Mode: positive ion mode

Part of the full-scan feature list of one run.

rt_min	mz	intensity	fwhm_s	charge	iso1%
12.95	338.284	7.7e0	5	-	-
12.95	624.649	2.0e0	4	-	-
12.96	715.229	5.1e0	3	-	-
12.96	103.963	3.0e0	4	-	-
12.96	385.304	1.7e1	13	-	-
12.97	102.514	3.0e0	6	-	-
12.98	256.918	1.0e1	6	-	-
12.98	101.509	8.1e0	7	-	-
12.98	231.945	2.0e0	6	-	-
13.00	115.967	2.7e1	9	-	-
13.00	284.918	1.3e1	3	-	-
13.00	614.483	5.1e0	6	-	-
13.01	154.970	1.8e1	5	-	-
13.01	147.961	4.1e0	4	-	-
13.01	108.973	3.0e0	7	-	-
13.01	110.934	2.0e0	4	-	-
13.01	130.975	8.1e0	5	-	-
13.01	124.953	5.5e0	3	-	-
13.01	285.907	3.0e0	4	-	-
13.02	145.959	2.2e1	11	-	-
13.02	102.032	6.1e0	6	-	-
13.03	153.965	7.6e0	6	-	-
13.03	140.464	7.1e0	4	-	-
13.03	224.983	5.1e0	4	-	-
13.03	102.087	5.1e0	4	-	-
13.03	302.916	3.0e0	5	-	-
13.04	243.892	2.9e1	8	-	-
13.04	389.813	5.1e0	5	-	-
13.04	715.190	3.0e0	4	-	-
13.05	101.009	1.0e1	4	-	-
13.05	144.966	8.1e0	5	-	-
13.05	531.411	5.1e0	7	-	-
13.06	285.929	5.1e0	3	-	-
13.06	101.964	4.1e0	3	-	-
13.07	166.983	4.1e0	4	-	-
13.07	158.963	3.1e1	4	-	-
13.07	313.916	8.1e0	4	-	-
13.08	113.968	3.0e1	10	-	-
13.08	112.521	2.4e1	6	-	-
13.09	114.014	7.1e0	6	-	-
13.10	115.969	3.3e1	22	-	-
13.10	108.968	5.1e0	3	-	-
13.10	109.967	2.0e0	4	-	-
13.11	350.336	5.1e0	4	-	-
13.11	130.011	5.1e0	7	-	-
13.11	108.022	4.1e0	5	-	-
13.11	151.984	3.0e0	4	-	-
13.12	306.895	5.1e0	3	-	-
13.12	217.118	3.0e0	3	-	-
13.12	111.770	2.0e0	4	-	-
13.12	165.991	1.6e1	13	-	-
13.12	391.294	5.1e0	4	-	-
13.13	109.967	2.0e0	4	-	-
13.13	226.008	2.0e0	5	-	-
13.14	101.013	1.1e1	7	-	-
13.14	137.967	9.2e0	4	-	-
13.14	149.983	6.1e0	5	-	-
13.16	101.072	1.5e1	17	-	-
13.16	110.524	6.1e0	4	-	-
13.17	101.511	1.2e1	3	-	-
13.17	110.977	3.0e0	5	-	-
13.18	101.970	1.3e1	4	-	-
13.19	186.983	2.6e1	5	-	-
13.19	117.959	1.0e1	4	-	-
13.20	114.021	6.6e0	4	-	-
13.20	110.917	3.6e0	6	-	-
13.20	102.004	2.3e0	3	-	-
13.21	138.974	8.1e0	4	-	-
13.22	112.519	2.8e1	9	-	-
13.22	102.127	4.1e0	7	-	-
13.23	142.995	2.4e1	10	-	-
13.23	110.520	5.1e0	4	-	-
13.24	575.410	6.1e0	3	-	-
13.25	290.619	7.1e0	3	-	-
13.26	130.968	1.0e1	6	-	-
13.27	113.965	2.9e1	14	-	-
13.27	103.961	4.1e0	4	-	-
13.27	795.544	3.0e0	5	-	-
13.28	639.161	1.1e1	5	-	-
13.28	163.992	9.1e0	8	-	-
13.28	526.441	7.1e0	3	-	-
13.29	110.019	3.3e1	39	-	-
13.29	101.009	9.0e0	8	-	-
13.29	151.986	7.1e0	3	-	-
13.29	540.570	3.6e0	4	-	-
13.29	485.855	3.0e0	2	-	-
13.29	193.015	2.0e0	3	-	-
13.29	125.970	1.4e1	6	-	-
13.29	270.096	1.2e1	4	-	-
13.30	158.966	3.0e1	3	-	-
13.30	128.955	1.3e1	9	-	-
13.30	410.347	2.0e0	4	-	-
13.31	102.133	8.1e0	5	-	-
13.31	111.964	5.9e0	4	-	-
13.32	241.888	2.5e1	9	-	-
13.32	223.990	2.4e1	6	-	-
13.32	117.964	1.3e1	6	-	-
13.32	137.965	1.0e1	3	-	-
13.32	554.487	2.0e0	3	-	-
13.33	543.177	4.1e0	4	-	-
